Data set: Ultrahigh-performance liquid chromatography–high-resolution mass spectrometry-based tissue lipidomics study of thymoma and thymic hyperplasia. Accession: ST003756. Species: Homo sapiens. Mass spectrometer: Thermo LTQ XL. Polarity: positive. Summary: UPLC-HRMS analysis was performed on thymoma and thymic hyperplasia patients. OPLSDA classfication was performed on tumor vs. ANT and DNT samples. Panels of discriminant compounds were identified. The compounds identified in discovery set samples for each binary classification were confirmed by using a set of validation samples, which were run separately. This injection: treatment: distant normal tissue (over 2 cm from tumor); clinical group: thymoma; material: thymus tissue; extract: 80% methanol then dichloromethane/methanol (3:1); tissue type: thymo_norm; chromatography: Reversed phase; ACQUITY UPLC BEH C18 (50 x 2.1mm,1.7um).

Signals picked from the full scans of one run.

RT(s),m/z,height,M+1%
55,616.344,1.3e4,-
55,1002.587,1.1e4,-
55,634.370,9.2e3,-
55,337.257,8.2e3,-
55,678.395,7.8e3,-
56,999.638,1.0e5,49
56,610.369,1.0e5,26
56,973.623,8.4e4,42
56,1007.606,7.0e4,50
56,426.356,4.3e4,-
56,650.401,4.2e4,30
56,708.441,3.5e4,46
56,556.439,3.2e4,-
56,429.343,2.2e4,-
56,1041.683,1.9e4,-
56,746.457,1.5e4,-
56,674.399,1.4e4,-
56,736.436,1.4e4,-
56,696.442,1.4e4,-
56,1049.652,1.4e4,-
56,702.432,1.1e4,-
56,242.284,1.1e4,-
56,704.411,1.1e4,-
56,1015.666,1.0e4,-
57,722.457,8.1e4,39
57,518.321,6.3e4,-
57,680.447,5.5e4,42
57,690.431,4.5e4,40
57,512.415,4.3e4,-
57,522.314,2.8e4,-
57,522.289,2.1e4,-
57,682.427,2.0e4,-
57,718.425,1.6e4,-
57,665.420,1.6e4,-
57,429.324,1.5e4,-
57,744.440,1.1e4,-
57,722.420,1.1e4,-
57,241.492,1.1e4,-
57,198.669,8.5e3,-
58,1017.684,9.0e4,42
58,1051.667,5.5e4,36
58,1025.652,4.5e4,51
58,1043.699,4.4e4,-
58,580.358,4.4e4,35
58,958.594,3.7e4,-
58,468.389,3.4e4,-
58,991.668,3.3e4,51
58,983.607,3.2e4,41
58,311.305,2.6e4,-
58,638.400,2.6e4,37
58,560.309,2.4e4,-
58,534.293,2.1e4,-
58,130.590,1.9e4,-
58,352.320,1.9e4,-
58,124.086,1.6e4,-
58,570.455,1.3e4,-
59,620.390,8.8e4,29
59,480.325,7.3e4,28
59,480.289,7.2e4,-
59,636.384,5.1e4,29
59,638.437,3.8e4,28
59,424.362,2.6e4,-
59,504.340,2.1e4,53
59,622.369,1.9e4,-
59,480.367,1.8e4,-
59,480.246,1.8e4,-
59,794.689,1.5e4,-
59,552.303,1.3e4,-
59,526.429,1.1e4,-
59,614.480,1.1e4,-
59,886.540,9.4e3,-
59,622.405,8.7e4,42
59,646.405,3.9e4,36
59,730.462,3.4e4,53
59,496.314,2.6e4,-
59,496.365,2.3e4,-
59,339.287,2.2e4,-
59,462.294,1.6e4,-
59,876.520,1.2e4,-
59,607.378,9.8e3,-
60,718.462,5.4e4,41
60,933.591,4.6e4,43
60,352.295,4.3e4,-
60,427.356,4.1e4,-
60,665.447,3.6e4,-
60,282.279,3.1e4,-
60,648.420,2.7e4,43
60,878.536,2.3e4,71
60,198.673,2.2e4,-
60,120.078,2.0e4,-
60,380.336,1.9e4,-
60,688.415,1.6e4,-
60,894.531,1.2e4,55
60,896.545,9.7e3,-
60,482.403,8.8e3,-
61,692.447,9.7e4,36
61,660.421,5.7e4,43
61,409.341,3.8e4,19
61,445.366,3.6e4,35
61,312.362,3.1e4,-
